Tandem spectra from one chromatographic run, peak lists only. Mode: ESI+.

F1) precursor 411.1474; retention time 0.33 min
409.1314/11%,265.0583/18%,247.0546/11%,231.0842/92%,228.0740/20%,205.0547/17%,204.0576/12%,203.0524/100%,201.0081/15%,140.0241/8%

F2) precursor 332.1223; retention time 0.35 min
228.0750/87%,219.0172/60%,205.0535/100%,201.0065/93%,182.9957/62%,170.0329/61%,161.0274/91%,158.9959/98%,140.0219/64%,98.9754/60%

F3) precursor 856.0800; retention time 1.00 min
645.0193/6%,644.0106/26%,237.0706/6%,236.0602/12%,235.0571/100%

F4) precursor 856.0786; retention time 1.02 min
645.0118/3%,644.0099/32%,237.0650/2%,236.0602/18%,235.0576/100%

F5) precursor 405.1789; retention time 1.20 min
263.0776/23%,246.0716/15%,245.0697/83%,235.0814/14%,227.0594/24%,218.0763/9%,217.0741/100%,199.0645/88%,181.0513/41%,167.0714/9%

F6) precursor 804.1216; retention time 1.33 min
644.0129/9%,405.0773/2%,184.1014/10%,183.0984/100%,182.0868/4%,181.0831/54%,165.0886/3%

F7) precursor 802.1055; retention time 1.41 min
644.0067/14%,471.3410/3%,353.1171/3%,183.0978/72%,182.0876/8%,181.0822/100%

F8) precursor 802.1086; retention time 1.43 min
645.0176/5%,644.0073/15%,184.1012/11%,183.0984/100%,182.0877/8%,181.0829/97%

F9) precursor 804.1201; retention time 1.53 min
645.0117/6%,644.0117/28%,184.1026/13%,183.0992/100%,182.0872/5%,181.0831/22%,165.0897/5%

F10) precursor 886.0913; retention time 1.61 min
814.8298/5%,645.0131/8%,644.0164/34%,267.1525/8%,266.1443/11%,266.0710/17%,265.1401/33%,265.0663/100%

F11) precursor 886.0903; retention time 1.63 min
645.0275/4%,644.0143/22%,267.1571/7%,267.1226/4%,266.1445/5%,266.0696/9%,265.1368/15%,265.0679/100%

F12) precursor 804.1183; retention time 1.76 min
644.0124/18%,184.1018/14%,183.0986/100%,181.0822/32%,165.0894/3%

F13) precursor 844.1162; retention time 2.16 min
644.0134/9%,291.0882/18%,225.1078/8%,224.0986/16%,223.0938/100%,221.0725/3%

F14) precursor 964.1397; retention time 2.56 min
645.0121/19%,644.0129/100%,344.1167/5%,343.1173/22%

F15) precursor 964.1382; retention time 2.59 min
645.0134/13%,644.0101/100%,344.1211/4%,343.1153/16%

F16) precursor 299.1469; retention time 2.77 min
299.1434/16%,297.1270/14%,281.1302/12%,279.1130/5%,231.0155/5%,153.0686/6%,149.0583/5%,137.0598/100%,122.0356/14%,94.0429/5%

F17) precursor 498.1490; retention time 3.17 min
471.1093/9%,317.0850/17%,283.1518/10%,268.0700/10%,259.0634/9%,209.0802/8%,186.0833/10%,185.0803/100%,170.0560/8%,153.0538/24%

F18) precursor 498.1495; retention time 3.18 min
471.1159/14%,317.0846/37%,301.0763/18%,283.1511/35%,241.1404/18%,227.0888/17%,209.0793/15%,186.0835/14%,185.0804/100%,153.0543/38%

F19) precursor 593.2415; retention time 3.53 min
593.2413/100%,448.1864/4%,447.1839/20%,353.1947/4%,350.1134/5%,349.1102/27%,331.0982/5%,309.1282/7%,285.1306/19%,267.1198/4%

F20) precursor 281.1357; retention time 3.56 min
281.1355/100%,279.1174/12%,265.1406/59%,249.0647/18%,231.0537/49%,213.0426/50%,195.0323/19%,167.0702/10%,142.9994/11%,110.9748/10%

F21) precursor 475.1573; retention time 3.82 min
473.2059/29%,472.2063/33%,454.1917/28%,297.1485/31%,280.1403/24%,279.1378/100%,261.1262/30%,251.1176/22%,237.0905/69%,211.0755/33%

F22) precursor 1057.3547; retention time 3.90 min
685.2007/9%,579.2084/14%,577.1539/20%,576.2232/15%,575.2166/50%,558.2665/9%,557.2577/38%,506.1356/26%,505.1323/100%,181.0475/11%

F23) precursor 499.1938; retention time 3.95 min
499.1942/100%,497.2400/8%,343.0994/4%,325.0912/5%,268.1618/11%,267.1562/79%,253.1413/20%,199.0593/4%,182.0525/7%,181.0491/90%

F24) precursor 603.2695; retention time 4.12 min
433.1738/3%,416.1673/21%,415.1640/100%,264.0836/5%,263.0801/49%,246.0729/5%,245.0695/50%,233.0759/4%,227.0590/32%,181.0492/6%

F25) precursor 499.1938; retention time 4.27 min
499.1934/100%,497.2697/10%,497.1773/33%,496.2510/3%,319.1528/2%,291.1278/2%,221.0808/2%,181.0515/2%,151.0393/5%,123.0806/2%

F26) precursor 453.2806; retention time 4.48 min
453.2815/100%,451.2633/53%,451.2308/63%,450.2502/2%,450.2214/2%,435.2766/4%,435.2372/2%,433.2518/4%,433.2243/4%,335.1435/3%

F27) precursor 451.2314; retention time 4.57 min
451.2307/77%,449.2475/31%,449.2169/34%,435.2383/4%,433.2549/7%,433.2264/6%,249.1446/5%,247.0927/5%,238.1128/13%,237.1095/100%

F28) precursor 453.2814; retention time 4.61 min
453.2824/100%,451.2664/73%,451.2323/52%,450.2527/5%,450.2211/3%,435.2691/6%,433.2550/8%,433.2230/4%,335.1458/2%,137.0587/2%

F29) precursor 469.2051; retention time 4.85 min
469.2041/83%,467.2614/100%,466.2492/17%,449.2518/19%,409.2200/11%,351.1786/9%,267.1195/8%,265.1404/6%,225.0725/10%,125.0963/6%

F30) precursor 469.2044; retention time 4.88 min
469.2047/100%,467.2599/56%,466.2469/12%,449.2528/12%,409.2198/4%,351.1769/6%,265.1405/4%,225.0741/5%,209.1152/3%,123.0813/4%

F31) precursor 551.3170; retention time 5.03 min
551.3174/100%,549.2982/71%,548.2754/6%,535.3215/5%,493.2772/5%,435.2414/5%,335.1823/7%,191.1051/5%,181.0470/4%,137.0590/5%

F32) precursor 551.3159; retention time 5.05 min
551.3167/100%,549.3021/69%,548.2980/7%,535.3242/5%,533.3052/6%,493.2764/6%,491.2600/5%,435.2319/7%,349.1999/4%,335.1779/5%

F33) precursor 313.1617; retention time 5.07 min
313.1616/100%,212.2005/11%,149.0950/9%,125.0939/7%,125.0600/9%,123.0776/10%,119.0863/9%,107.0854/10%,105.0695/10%,81.0698/13%

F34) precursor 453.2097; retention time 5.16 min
453.2100/54%,451.2667/100%,450.2548/8%,433.2556/10%,393.2229/6%,335.1824/30%,309.1674/8%,265.1038/12%,251.1242/8%,209.0779/33%

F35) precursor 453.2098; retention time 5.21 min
453.2098/100%,451.2664/44%,450.2538/3%,433.2570/5%,335.1843/3%,309.1664/4%,251.1257/4%,245.0692/3%,231.0534/2%,209.0776/6%

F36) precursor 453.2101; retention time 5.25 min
453.2130/23%,451.2659/100%,450.2516/11%,434.2603/5%,433.2550/14%,393.2286/4%,335.1823/8%,309.1682/6%,251.1254/5%,235.0949/4%

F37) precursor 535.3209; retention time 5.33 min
535.3213/100%,533.3057/47%,533.2759/41%,517.3134/5%,477.2425/4%,475.2679/4%,419.2407/6%,419.2062/5%,349.1951/4%,335.1813/4%

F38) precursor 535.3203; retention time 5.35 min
535.3207/100%,533.3055/52%,533.2731/47%,517.3068/6%,477.2461/4%,419.2404/9%,419.2067/5%,379.2059/4%,295.1540/4%,177.0548/6%

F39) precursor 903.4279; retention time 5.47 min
477.2082/5%,473.1949/4%,472.1947/25%,471.1903/100%,467.2630/2%,456.2307/2%,455.2252/11%

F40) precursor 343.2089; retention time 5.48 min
343.2101/100%,297.1662/10%,167.1075/11%,159.1165/9%,155.1067/9%,141.0910/12%,137.0584/9%,125.0964/7%,121.1014/11%,107.0864/13%

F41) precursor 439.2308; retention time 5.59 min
439.2296/100%,437.2499/63%,436.2732/27%,419.2379/10%,265.1407/4%,249.1431/4%,195.1015/4%,193.1199/6%,145.0994/4%,135.0794/5%

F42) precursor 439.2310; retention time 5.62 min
439.2299/100%,437.2514/56%,436.2741/49%,291.1549/3%,251.1235/4%,249.1458/8%,167.1044/3%,151.1134/3%,149.0988/3%,95.0865/4%

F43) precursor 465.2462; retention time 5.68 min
465.2473/84%,463.2652/100%,463.2341/58%,462.2591/8%,403.2100/11%,259.1517/7%,249.1091/19%,241.1426/7%,227.1270/13%,125.0956/10%

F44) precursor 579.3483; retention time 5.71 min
579.3474/100%,577.3330/93%,576.3236/14%,521.3073/7%,519.2937/6%,463.2679/7%,461.2519/8%,437.2519/6%,379.2119/5%,125.0965/5%

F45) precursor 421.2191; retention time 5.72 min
421.2185/37%,419.2404/100%,418.2286/4%,233.1143/13%,211.0929/7%,149.0974/4%,125.0963/6%,119.0860/4%,107.0840/4%,97.1016/4%

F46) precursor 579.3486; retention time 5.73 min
579.3474/98%,577.3339/100%,576.3215/19%,521.3100/8%,463.2661/12%,461.2543/4%,437.2466/7%,379.2107/5%,363.2165/6%,351.1778/4%

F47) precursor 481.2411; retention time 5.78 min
481.2426/100%,479.2608/88%,478.2831/12%,293.1360/13%,267.1180/11%,237.1096/8%,211.0944/9%,163.1104/6%,153.0897/6%,109.1023/6%

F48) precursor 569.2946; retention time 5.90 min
569.2936/100%,567.3113/24%,566.3723/29%,566.3013/5%,409.2197/5%,395.2038/6%,381.1877/10%,245.1383/4%,227.1268/6%,125.0961/5%

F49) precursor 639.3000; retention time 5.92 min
639.2995/100%,637.3259/20%,636.3775/6%,636.3499/5%,451.1953/12%,437.2119/12%,433.1816/3%,227.1282/4%,225.0742/8%,211.0939/8%

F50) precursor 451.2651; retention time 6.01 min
451.2654/100%,449.2506/76%,448.2750/8%,448.2375/7%,433.2527/6%,431.2414/4%,335.2145/5%,335.1807/5%,149.0949/4%,135.0806/5%

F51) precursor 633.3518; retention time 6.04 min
631.3433/83%,631.2719/35%,630.3694/19%,245.1398/27%,227.1274/100%,213.1113/32%,189.1125/21%,171.1011/37%,153.0917/27%,125.0959/43%

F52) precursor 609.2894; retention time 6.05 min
609.2899/100%,607.3201/13%,606.3333/4%,436.2030/4%,435.2011/10%,423.1972/13%,421.1842/9%,227.1287/6%,211.0948/3%,209.0786/15%

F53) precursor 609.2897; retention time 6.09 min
609.2906/100%,607.3127/42%,606.3715/8%,606.3297/13%,437.2157/8%,423.2017/12%,421.1823/11%,227.1288/7%,209.0768/7%,125.0962/7%

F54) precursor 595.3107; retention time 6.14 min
595.3099/100%,593.3287/31%,592.3510/4%,592.3159/5%,435.1977/8%,409.2198/12%,407.2054/14%,351.1759/4%,227.1265/6%,209.0772/15%

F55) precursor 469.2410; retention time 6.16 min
469.2414/100%,467.2614/73%,466.2774/5%,449.2578/3%,351.2110/3%,239.1253/3%,223.1295/4%,125.0947/3%,123.0805/3%,109.1017/3%

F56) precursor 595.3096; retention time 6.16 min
595.3110/100%,593.3281/58%,592.3226/9%,435.1968/5%,409.2208/12%,407.2039/12%,351.1779/8%,227.1267/7%,209.0784/12%,125.0952/4%

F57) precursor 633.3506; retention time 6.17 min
633.3585/100%,631.3506/70%,445.2441/25%,427.2308/18%,245.1374/21%,227.1289/91%,189.1120/33%,171.1011/42%,155.1057/17%,125.0962/30%

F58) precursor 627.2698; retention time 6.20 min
627.2689/100%,625.3241/30%,624.0333/16%,457.1752/32%,453.1791/30%,440.1685/13%,439.1638/63%,245.0680/16%,227.1270/62%,213.1121/26%

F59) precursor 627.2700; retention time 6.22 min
627.2720/61%,625.3184/95%,624.3083/100%,624.0351/25%,457.1754/20%,453.1781/16%,439.1658/38%,263.0829/14%,227.1270/52%,213.1124/19%

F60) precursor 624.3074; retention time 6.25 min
624.3069/14%,622.0291/100%,558.0157/3%,540.0065/10%,477.9888/4%,475.9948/2%,437.2153/6%,435.1984/7%,393.9720/2%,209.0784/5%

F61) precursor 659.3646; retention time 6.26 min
657.3589/68%,656.3572/25%,453.2480/32%,415.2278/26%,265.1435/29%,245.1374/22%,227.1271/100%,171.1007/30%,163.1109/22%,125.0959/26%

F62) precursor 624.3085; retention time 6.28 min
624.3082/7%,622.0289/100%,558.0181/3%,540.0076/10%,477.9894/4%,475.9939/2%,437.2140/3%,435.1987/4%,393.9717/2%,209.0777/2%

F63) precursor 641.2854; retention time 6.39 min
641.2842/100%,639.3386/31%,471.1893/35%,454.1816/21%,453.1800/94%,263.0799/18%,245.0686/20%,228.1320/10%,227.1272/83%,227.0586/11%

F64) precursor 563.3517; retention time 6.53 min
563.3529/100%,561.3379/79%,560.3267/10%,505.3124/7%,447.2719/11%,421.2563/6%,249.1464/5%,227.1268/11%,171.1023/5%,125.0968/7%

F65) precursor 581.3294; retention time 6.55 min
581.3298/100%,579.3494/67%,579.3173/60%,578.3351/28%,421.2172/7%,393.2243/11%,337.1982/11%,227.1292/6%,171.1013/8%,125.0946/10%

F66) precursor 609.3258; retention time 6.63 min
609.3259/100%,607.3434/22%,607.3178/18%,606.3351/8%,435.2360/7%,423.1992/9%,421.2213/11%,337.1035/18%,227.1277/6%,209.1137/6%

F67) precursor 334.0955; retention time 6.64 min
245.0693/5%,227.0596/4%,215.0273/3%,197.0114/3%,178.9997/9%,160.9906/6%,150.0635/10%,149.0595/100%,105.0336/40%,93.0692/3%

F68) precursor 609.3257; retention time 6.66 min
609.3252/100%,607.3410/59%,606.3750/13%,606.3316/17%,427.3589/9%,421.2192/11%,337.1041/7%,227.1265/16%,209.1160/8%,163.1120/9%

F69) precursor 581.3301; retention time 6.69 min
581.3320/100%,579.3454/81%,579.3218/75%,578.3346/24%,456.2303/9%,455.2252/38%,423.2338/9%,337.1988/15%,227.1281/9%,125.0962/9%

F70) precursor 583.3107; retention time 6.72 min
583.3103/67%,581.3305/100%,580.3517/19%,455.2249/28%,440.2340/7%,439.2294/27%,423.2361/23%,227.1264/19%,171.1024/8%,125.0963/8%

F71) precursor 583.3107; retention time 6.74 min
583.3168/34%,581.3298/100%,580.3296/11%,455.2248/11%,440.2340/5%,439.2303/15%,423.2356/13%,227.1275/15%,171.1016/9%,125.0965/8%

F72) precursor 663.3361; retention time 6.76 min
663.3354/100%,661.3859/7%,476.2348/5%,475.2303/19%,438.2201/3%,437.2143/10%,249.1102/19%,227.1278/6%,211.0926/4%,171.1022/2%

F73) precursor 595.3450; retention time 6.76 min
595.3444/100%,593.3309/63%,592.3539/13%,592.3245/11%,481.2390/7%,437.2513/9%,409.2193/8%,407.2415/11%,227.1298/9%,125.0964/9%

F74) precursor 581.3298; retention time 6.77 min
581.3275/100%,579.3483/77%,578.3389/22%,456.2289/17%,455.2259/89%,437.2127/6%,337.1977/5%,227.1292/8%,189.1114/6%,125.0961/9%

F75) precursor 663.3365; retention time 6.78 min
663.3350/100%,661.3856/16%,476.2335/5%,475.2313/17%,437.2147/13%,249.1098/21%,227.1275/9%,211.0948/7%,171.1016/4%,125.0957/4%

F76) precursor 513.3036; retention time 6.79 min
513.2990/12%,511.3350/14%,511.2859/13%,510.3069/5%,510.2756/5%,469.2699/6%,468.2657/25%,467.2614/100%,227.1275/4%,125.0950/4%

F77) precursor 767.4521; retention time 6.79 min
767.4522/100%,765.4283/29%,764.4203/11%,749.4462/3%,580.3541/4%,579.3498/11%,455.2205/3%,437.2155/6%,353.2313/4%,227.1278/9%

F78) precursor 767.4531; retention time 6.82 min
767.4525/100%,765.4333/48%,764.4273/17%,579.3489/11%,437.2146/9%,353.2317/5%,245.1386/5%,227.1261/15%,171.1035/6%,155.1070/4%

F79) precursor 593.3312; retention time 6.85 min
593.3318/100%,591.3192/75%,590.3355/15%,575.3159/8%,455.2280/11%,407.2416/7%,349.2008/9%,245.1390/8%,227.1274/14%,209.1170/8%

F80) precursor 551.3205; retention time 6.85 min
551.3189/100%,549.3381/80%,549.3101/75%,548.3648/29%,548.3151/10%,433.2534/9%,291.1944/12%,227.1279/10%,171.0996/10%,125.0965/9%

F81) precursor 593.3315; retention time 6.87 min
593.3306/100%,591.3456/70%,590.3353/14%,575.3210/6%,435.2369/5%,407.2006/7%,349.1954/8%,227.1260/8%,171.1031/6%,125.0969/6%

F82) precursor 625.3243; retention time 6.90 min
625.3237/8%,623.3415/7%,623.0323/26%,622.0294/100%,558.0172/4%,541.0087/2%,540.0079/12%,477.9891/5%,475.9964/3%,393.9714/3%

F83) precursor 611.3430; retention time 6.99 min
611.3404/100%,609.3342/69%,608.3424/12%,493.2406/8%,455.2240/16%,437.2504/7%,423.2336/8%,395.2071/10%,227.1292/8%,125.0963/8%

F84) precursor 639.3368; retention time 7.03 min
639.3356/100%,637.3567/23%,465.2459/8%,451.2324/17%,437.2150/7%,423.1983/7%,239.1263/4%,227.1267/5%,225.1087/5%,211.0945/6%

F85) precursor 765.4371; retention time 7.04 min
765.4373/100%,763.4203/47%,762.4382/11%,579.3478/4%,577.3363/7%,437.2166/8%,351.1764/3%,227.1265/10%,211.0918/3%,171.1007/3%

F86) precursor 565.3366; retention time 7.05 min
565.3351/83%,563.3531/100%,562.3432/16%,505.3143/8%,447.2693/8%,377.2296/7%,323.1849/7%,321.2032/15%,227.1290/11%,125.0954/8%

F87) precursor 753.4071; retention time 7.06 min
753.4047/100%,751.4167/35%,750.4252/11%,565.2963/7%,437.2144/4%,423.1977/3%,415.2317/3%,353.1895/3%,227.1282/9%,171.1020/3%

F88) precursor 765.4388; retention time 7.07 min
765.4352/100%,763.4221/43%,762.4203/11%,579.3481/5%,578.3368/4%,577.3358/8%,437.2134/10%,351.2096/4%,227.1262/14%,171.1006/4%

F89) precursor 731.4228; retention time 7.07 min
729.4378/56%,729.3917/45%,525.3079/26%,401.2154/37%,383.2062/29%,227.1263/100%,213.1128/43%,189.1122/34%,171.1014/59%,125.0963/25%

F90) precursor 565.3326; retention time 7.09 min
565.3356/100%,563.3517/52%,562.3426/13%,505.3096/4%,447.2746/5%,407.2379/4%,259.1660/3%,227.1271/5%,171.1007/3%,125.0966/4%

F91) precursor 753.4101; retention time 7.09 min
753.4048/100%,751.4173/71%,750.4155/21%,579.3203/5%,565.2969/6%,423.1925/5%,245.1455/6%,227.1250/14%,171.1018/5%,125.0939/6%

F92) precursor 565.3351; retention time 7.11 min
565.3350/100%,563.3541/87%,562.3407/13%,505.3133/5%,447.2729/5%,407.2453/4%,321.2031/5%,227.1269/9%,133.1031/3%,125.0960/4%

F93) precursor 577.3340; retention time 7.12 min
577.3365/100%,575.3215/75%,574.3412/7%,275.1222/6%,245.1381/6%,227.1272/7%,171.1014/8%,153.0921/7%,125.0959/11%,121.1025/8%

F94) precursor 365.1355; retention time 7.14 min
365.1357/100%,363.2538/23%,363.2115/19%,347.2534/4%,263.0822/4%,207.1347/4%,151.1133/4%,135.1158/3%,133.1008/3%,109.1006/3%

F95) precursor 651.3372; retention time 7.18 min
651.3384/100%,649.3854/48%,649.3620/51%,648.3723/20%,609.3259/21%,465.2487/15%,463.2315/12%,435.2024/11%,227.1282/8%,209.0764/7%

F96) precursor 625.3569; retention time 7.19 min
625.3564/18%,623.3445/5%,623.0323/25%,622.0289/100%,558.0156/4%,541.0107/3%,540.0066/13%,477.9878/5%,455.9871/3%,393.9709/4%

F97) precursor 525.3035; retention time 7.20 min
525.3034/100%,523.2904/71%,522.3107/6%,337.1991/14%,282.1738/4%,281.1715/20%,267.1230/6%,211.0945/8%,171.1026/4%,125.0955/6%

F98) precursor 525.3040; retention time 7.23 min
525.3044/100%,523.2911/61%,522.3098/8%,337.1975/7%,281.1720/19%,267.1201/6%,245.1387/3%,211.0937/5%,171.1004/6%,125.0956/5%

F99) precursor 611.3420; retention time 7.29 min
611.3401/100%,609.3610/81%,608.3584/21%,565.3317/8%,549.3390/8%,423.2387/10%,267.1565/9%,227.1276/9%,171.1012/10%,125.0960/14%

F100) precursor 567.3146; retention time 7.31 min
567.3138/100%,565.2993/81%,564.3582/13%,437.2140/11%,379.2085/24%,357.2289/5%,227.1287/8%,211.0946/10%,209.0801/6%,171.1011/5%

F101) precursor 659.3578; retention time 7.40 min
657.3964/9%,656.3753/4%,367.1473/3%,366.1389/22%,365.1358/100%,319.2248/9%,317.2098/12%,227.1283/7%,165.0898/2%,125.0969/4%

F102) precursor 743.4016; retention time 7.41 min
741.4217/21%,740.4301/22%,484.3710/35%,483.3683/100%,365.1366/13%,245.1385/11%,227.1273/48%,189.1104/13%,171.1014/20%,125.0960/20%

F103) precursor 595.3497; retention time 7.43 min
595.3488/100%,593.3590/91%,592.3519/28%,483.2568/9%,451.2339/6%,265.1399/9%,227.1280/7%,209.1143/6%,127.1102/6%,125.0951/7%

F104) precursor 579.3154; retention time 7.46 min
579.3152/100%,577.3286/35%,576.3253/11%,435.1986/6%,393.2242/8%,391.2085/23%,369.2253/4%,209.0781/16%,171.1007/3%,125.0959/3%

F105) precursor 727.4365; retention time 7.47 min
727.4357/100%,725.4242/52%,724.4245/23%,415.2332/6%,397.2174/7%,275.2021/8%,245.1374/9%,227.1284/28%,171.1009/9%,125.0960/14%

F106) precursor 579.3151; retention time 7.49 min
579.3152/100%,577.3322/22%,576.3227/13%,436.2035/3%,435.1985/9%,393.2242/9%,392.2103/4%,391.2100/16%,209.0782/22%,125.0961/3%

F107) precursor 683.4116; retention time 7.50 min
683.4088/100%,681.4189/56%,680.4026/20%,636.3530/5%,635.3437/17%,275.1980/4%,245.1371/4%,227.1278/14%,171.0986/5%,125.0952/8%

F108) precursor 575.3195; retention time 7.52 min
575.3193/100%,573.3417/60%,435.1952/4%,393.2216/5%,391.2102/14%,331.1846/4%,227.1275/9%,209.0770/10%,171.1006/6%,125.0961/5%

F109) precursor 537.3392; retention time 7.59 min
537.3395/91%,535.3240/100%,534.3485/10%,349.2355/8%,293.2103/5%,249.1456/6%,227.1280/7%,171.1003/8%,125.0960/13%,97.1020/5%

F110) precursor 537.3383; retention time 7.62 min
537.3399/100%,535.3256/100%,534.3352/10%,349.2340/5%,293.2101/6%,209.0766/5%,171.1033/7%,151.1100/4%,125.0954/8%,107.0850/4%

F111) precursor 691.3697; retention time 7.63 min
691.3711/100%,689.4185/37%,688.4173/10%,503.2643/8%,475.2298/10%,465.2485/9%,249.1081/11%,227.1272/12%,171.1008/7%,125.0956/7%

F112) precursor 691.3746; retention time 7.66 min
689.3964/100%,688.4036/32%,579.3544/12%,577.3303/11%,475.2390/12%,249.1103/13%,227.1273/32%,171.1026/21%,153.0910/12%,125.0960/12%

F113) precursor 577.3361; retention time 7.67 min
577.3353/100%,575.3499/67%,574.3434/12%,389.2335/7%,335.2181/5%,261.1451/6%,245.1408/5%,209.1172/5%,201.1483/5%,125.0960/5%

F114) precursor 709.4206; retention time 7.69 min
709.4127/100%,707.4850/57%,707.4067/84%,706.4208/27%,307.1918/5%,245.1374/8%,227.1282/20%,193.1216/6%,171.1018/9%,125.0956/6%

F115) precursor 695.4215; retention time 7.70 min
695.4296/75%,693.4166/100%,692.4107/27%,579.3452/6%,507.3294/6%,505.3129/6%,293.2128/6%,245.1386/5%,227.1272/17%,107.0854/9%

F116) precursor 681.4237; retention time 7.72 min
681.4211/100%,679.4110/71%,678.3947/25%,493.2787/18%,267.1604/5%,227.1299/11%,211.0941/5%,193.1225/5%,171.0992/7%,149.0962/5%

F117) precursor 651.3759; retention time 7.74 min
651.3749/100%,649.4329/50%,649.3915/55%,648.4120/17%,465.2437/8%,463.2700/13%,435.2354/9%,239.1259/6%,227.1266/8%,209.1154/6%

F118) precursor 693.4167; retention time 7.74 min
693.4179/100%,691.4064/80%,690.9213/9%,690.4146/25%,579.3477/11%,275.1989/6%,245.1373/7%,227.1276/15%,153.0907/8%,109.1024/6%

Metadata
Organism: Homo sapiens
Instrument: maXis
Preparation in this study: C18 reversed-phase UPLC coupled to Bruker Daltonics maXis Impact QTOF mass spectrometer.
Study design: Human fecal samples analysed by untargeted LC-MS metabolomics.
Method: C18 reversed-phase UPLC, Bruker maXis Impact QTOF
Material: feces
Data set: ONR - Human- QTOF
Keywords: human, fecal
Accession: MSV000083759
